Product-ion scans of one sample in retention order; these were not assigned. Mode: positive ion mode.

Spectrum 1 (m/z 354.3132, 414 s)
strong (>30%): 331.305
medium (5-30%): 85.100 89.040 97.047 117.076 123.088 129.058 177.094 181.142 184.073 251.271 269.102 313.211 313.301 331.691 332.309 335.294 349.326

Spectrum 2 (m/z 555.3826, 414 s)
strong (>30%): 555.379
medium (5-30%): 81.031 122.106 151.016 186.098 186.130 224.130 233.177 253.144 302.205 363.184 409.256 447.285 505.656 552.362 553.215 553.241 553.347

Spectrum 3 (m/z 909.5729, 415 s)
strong (>30%): 909.569
medium (5-30%): 98.983 117.091 195.153 198.977 219.970 235.965 269.229 515.283 532.289 545.260 599.355 625.716 694.855 742.863 763.035 905.628 907.644

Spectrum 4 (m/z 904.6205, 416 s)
strong (>30%): 87.044 904.630
medium (5-30%): 99.077 148.079 159.119 208.929 309.232 334.940 355.291 442.819 519.277 686.081 730.878 804.307 857.960 863.398 863.560 875.000

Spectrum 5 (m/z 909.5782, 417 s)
strong (>30%): 909.578
medium (5-30%): 87.045 863.566 905.622 906.626 907.635
weak (<5%): 88.043 156.982 185.060 216.053 317.068 519.266 714.066 805.521 807.505 864.532 864.599 906.704

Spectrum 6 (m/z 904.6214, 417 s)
strong (>30%): 87.043 904.621
medium (5-30%): 110.107 173.971 203.134 231.136 395.272 487.226 517.306 534.851 538.015 590.909 597.370 639.838 649.406 863.457 863.561 863.599

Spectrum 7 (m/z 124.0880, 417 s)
strong (>30%): 124.087
weak (<5%): 84.045 84.959

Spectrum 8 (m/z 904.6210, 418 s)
strong (>30%): 87.044 904.622
medium (5-30%): 124.117 203.129 261.187 293.099 295.161 401.137 466.341 520.267 587.501 747.913 751.455 863.062 863.574 864.580 871.394 888.295

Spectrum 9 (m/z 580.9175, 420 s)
strong (>30%): 117.091 175.134 270.958 287.945 407.298
medium (5-30%): 135.109 158.113 246.056 273.185 321.123 391.225 449.247 542.973 557.062 572.393 575.826 579.197 579.338

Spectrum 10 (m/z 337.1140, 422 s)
strong (>30%): 81.072 97.054 109.100 125.100 138.132 165.086 167.178 191.046 211.033 219.056 246.912 275.264 296.334 297.153 297.211 303.299 335.163 335.270

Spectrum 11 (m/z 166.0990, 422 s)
strong (>30%): 124.088 166.098
medium (5-30%): 84.047 84.960 124.050 125.079 149.092 151.015 164.010

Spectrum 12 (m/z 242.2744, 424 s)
strong (>30%): 122.105 123.124 194.117 202.120 223.208

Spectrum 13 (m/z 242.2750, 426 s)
strong (>30%): 85.098 175.037 176.040 193.076

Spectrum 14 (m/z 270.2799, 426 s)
strong (>30%): 270.282
medium (5-30%): 83.084 84.961 104.009 156.945 158.151 164.927 225.190 230.136 248.084

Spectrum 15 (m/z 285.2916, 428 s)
strong (>30%): 285.292
medium (5-30%): 81.069 90.979 187.132 201.125 212.089 241.009 267.280 270.285 273.996
weak (<5%): 136.117 175.948 216.921 221.018 268.268

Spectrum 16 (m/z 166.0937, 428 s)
strong (>30%): 124.087
medium (5-30%): 125.086 126.105 148.085 152.045 162.009
weak (<5%): 125.063 150.061

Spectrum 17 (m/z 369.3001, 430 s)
strong (>30%): 369.299
medium (5-30%): 80.947 84.081 118.067 132.100 149.067 205.068 221.147 280.226 303.180 313.177 333.281 338.991 341.273 349.203 361.043 367.267 367.352

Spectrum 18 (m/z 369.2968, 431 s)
strong (>30%): 85.059 88.072 91.064 131.021 156.982 163.150 171.119 237.077 244.927 250.280 253.939 309.283 323.280 324.322 332.226 353.221 367.171 367.260

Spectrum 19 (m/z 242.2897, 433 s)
strong (>30%): 159.058 181.080 190.997

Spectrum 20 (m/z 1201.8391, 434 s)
strong (>30%): 1201.837
medium (5-30%): 117.092 233.181 240.275 291.211 309.153 368.951 591.730 830.300 889.260 938.932 965.905 1098.578 1112.037 1113.366 1187.041 1198.926 1199.900

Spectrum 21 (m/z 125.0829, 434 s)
strong (>30%): 84.045 84.956 98.057 107.062 108.065 115.957

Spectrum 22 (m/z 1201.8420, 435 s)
strong (>30%): 1201.844
medium (5-30%): 379.269 492.975 539.960 1012.700 1128.424 1161.032 1197.902 1198.937
weak (<5%): 175.140 405.830 415.089 541.023 624.069 737.545 770.340 776.583 906.626

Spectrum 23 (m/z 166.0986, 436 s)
strong (>30%): 124.085 166.100
medium (5-30%): 102.969 107.060 125.069 127.100
weak (<5%): 81.039 84.038 125.093 150.073

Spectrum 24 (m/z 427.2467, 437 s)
strong (>30%): 425.298 427.248
medium (5-30%): 80.949 109.099 191.105 223.095 228.153 242.001 315.117 316.134 324.280 324.310 325.146 365.117 365.192 365.232 424.744 425.176

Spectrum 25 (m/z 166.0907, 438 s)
strong (>30%): 124.087
medium (5-30%): 83.063 84.963 120.087 125.072 125.085
weak (<5%): 81.040 125.105 148.091 149.082

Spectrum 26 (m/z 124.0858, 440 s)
strong (>30%): 124.087
weak (<5%): 84.046

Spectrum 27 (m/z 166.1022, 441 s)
strong (>30%): 124.088 166.099
medium (5-30%): 81.043 125.091
weak (<5%): 84.046 124.043 148.097 149.075 151.007

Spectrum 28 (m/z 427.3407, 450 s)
strong (>30%): 427.341
medium (5-30%): 155.064 158.964 184.112 184.894 198.090 199.176 215.167 261.152 283.901 345.230 357.199 367.207 389.313 424.993 425.211
weak (<5%): 147.065 177.054

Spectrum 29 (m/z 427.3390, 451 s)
strong (>30%): 427.342
medium (5-30%): 90.975 414.398
weak (<5%): 151.076 167.068 241.204 296.331 297.907 315.169 357.238 358.956 368.148 369.190 372.383 402.651 403.128 425.057 425.241

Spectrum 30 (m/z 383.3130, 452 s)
strong (>30%): 383.314
medium (5-30%): 85.106
weak (<5%): 124.003 125.033 147.009 189.022 193.106 197.082 200.855 234.025 262.177 279.125 288.169 327.090 338.352 342.220 381.217 381.327

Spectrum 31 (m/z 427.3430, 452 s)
strong (>30%): 427.340
weak (<5%): 109.100 137.033 162.907 181.083 195.138 224.133 226.004 226.962 245.000 288.924 324.322 361.235 379.220 381.056 393.335 407.320 425.242

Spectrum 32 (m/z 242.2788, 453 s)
strong (>30%): 85.100 109.061 183.033 195.970 216.127 226.183

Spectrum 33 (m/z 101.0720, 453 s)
strong (>30%): 101.071
medium (5-30%): 83.082

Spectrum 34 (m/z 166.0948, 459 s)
strong (>30%): 124.088
medium (5-30%): 84.045 123.059 125.069 148.088

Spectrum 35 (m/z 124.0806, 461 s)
strong (>30%): 83.060 88.883
medium (5-30%): 84.054

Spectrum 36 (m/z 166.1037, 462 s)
strong (>30%): 124.088
medium (5-30%): 125.089 148.087
weak (<5%): 80.949 81.042 84.040 107.061 123.090 124.061 126.076 149.072

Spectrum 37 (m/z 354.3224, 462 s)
strong (>30%): 117.075 313.291 331.304 332.309 354.321
medium (5-30%): 75.027 77.005 89.041 95.017 99.061 119.064 121.068 131.090 147.083 313.212 314.302 331.257 349.318

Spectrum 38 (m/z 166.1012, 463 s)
strong (>30%): 124.088 166.098
medium (5-30%): 83.065 93.934 125.087
weak (<5%): 80.948 81.044 84.043 109.088 119.082 147.092 148.087 149.085

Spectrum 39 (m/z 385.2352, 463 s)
strong (>30%): 383.280 385.236
medium (5-30%): 114.094 221.120 302.826 307.206 338.341 339.343 341.198 383.315
weak (<5%): 101.072 179.106 206.966 264.273 283.156 327.225 343.143 365.967

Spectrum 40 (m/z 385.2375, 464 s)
strong (>30%): 383.278 385.241
medium (5-30%): 124.999 126.026 142.119 147.082 169.033 254.938 259.188 288.134 317.175 324.332 325.173 338.341 343.218 347.108 383.322 383.349

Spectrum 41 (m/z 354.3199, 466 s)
strong (>30%): 313.292 331.303 354.317
medium (5-30%): 75.027 77.005 79.020 95.016 107.051 135.084 176.125 183.059 332.305 338.342 350.320
weak (<5%): 99.062 147.087 161.101 333.317

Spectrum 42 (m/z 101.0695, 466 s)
strong (>30%): 101.071
medium (5-30%): 83.085 97.009

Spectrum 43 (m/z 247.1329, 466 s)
strong (>30%): 124.087 221.151
medium (5-30%): 116.968 123.091 125.080 145.003 148.085 165.112 190.073 207.128 212.148

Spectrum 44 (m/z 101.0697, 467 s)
strong (>30%): 101.071
medium (5-30%): 83.084
weak (<5%): 98.009

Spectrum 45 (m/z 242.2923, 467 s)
strong (>30%): 85.101 99.045 184.889 186.106 189.160 222.130

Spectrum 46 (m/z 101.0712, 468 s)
strong (>30%): 101.071
medium (5-30%): 100.110
weak (<5%): 100.049 101.115

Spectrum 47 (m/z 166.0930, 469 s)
strong (>30%): 124.087
medium (5-30%): 84.045 125.069 133.982 149.073
weak (<5%): 80.948 83.046 107.062 126.043 126.064 148.086

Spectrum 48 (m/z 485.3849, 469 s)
strong (>30%): 485.382
medium (5-30%): 101.072 115.071 147.048 191.146 215.144 227.204 282.885 283.195 337.112 343.146 427.988 441.187 451.276 471.337 483.266 483.308 483.342

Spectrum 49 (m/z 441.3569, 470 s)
strong (>30%): 441.354
medium (5-30%): 89.062 90.978 101.070 135.098 155.012 156.012 184.893 238.903 251.084 283.117 301.143 348.004 405.377 407.226 412.842 423.405 439.234

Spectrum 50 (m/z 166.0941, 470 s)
strong (>30%): 124.087
medium (5-30%): 81.043 107.061 125.071 125.092 148.086 149.079 150.065
weak (<5%): 80.947 84.044 143.996

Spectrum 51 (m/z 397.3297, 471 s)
strong (>30%): 397.330
medium (5-30%): 90.057 275.287 337.114 352.805 353.983
weak (<5%): 108.081 115.968 121.101 175.981 183.064 197.072 207.979 223.123 234.957 327.251 366.970 395.285

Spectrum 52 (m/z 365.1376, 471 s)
strong (>30%): 365.138
medium (5-30%): 80.945 149.020 158.962 199.118 203.148 207.024 226.958 228.958 231.095 263.203 270.859 320.153 363.330
weak (<5%): 187.103 188.972 321.161 363.274

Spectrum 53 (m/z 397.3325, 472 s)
strong (>30%): 397.332
medium (5-30%): 123.114 157.099 184.074 196.129 209.076 241.139 281.240 311.257 311.296 337.958 357.184 366.771 372.213 375.955 379.329
weak (<5%): 264.079 395.252

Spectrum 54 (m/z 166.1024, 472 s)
strong (>30%): 124.087 166.099
medium (5-30%): 125.075 125.093 148.089
weak (<5%): 80.946 81.043 83.059 84.043 86.043 106.030 107.062 121.077 123.085 124.026 148.999 149.070 150.058

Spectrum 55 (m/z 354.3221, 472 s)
strong (>30%): 331.303 354.323
medium (5-30%): 75.026 95.018 99.063 117.073 149.096 191.150 313.298 314.292 332.306 349.316 350.319
weak (<5%): 79.017 81.073 163.140 335.319 340.334

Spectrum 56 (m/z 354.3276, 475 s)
strong (>30%): 331.306
medium (5-30%): 75.025 95.018 97.107 103.057 117.074 135.085 139.077 147.086 148.085 150.108 169.201 243.220 283.177 313.291 314.299 332.300 349.316

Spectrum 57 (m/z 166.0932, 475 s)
strong (>30%): 124.087
medium (5-30%): 125.073 148.086
weak (<5%): 81.043 83.060 84.043 107.054 108.055 149.091

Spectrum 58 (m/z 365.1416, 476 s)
strong (>30%): 365.138
medium (5-30%): 90.985 113.134 121.060 133.099 137.094 149.020 151.093 161.036 167.143 169.046 226.949 233.943 252.985 291.077 297.036 341.901
weak (<5%): 158.973

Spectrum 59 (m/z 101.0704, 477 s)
strong (>30%): 101.070
medium (5-30%): 83.087

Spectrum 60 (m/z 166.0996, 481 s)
strong (>30%): 124.087 166.101
medium (5-30%): 83.060 125.076
weak (<5%): 80.946 81.043 84.044 124.050 126.053 133.089 139.110 148.087 149.069 149.087

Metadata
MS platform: impact
Run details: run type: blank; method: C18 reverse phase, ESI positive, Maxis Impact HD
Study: Malawi Legume Study
Keywords: Stool, metabolomics
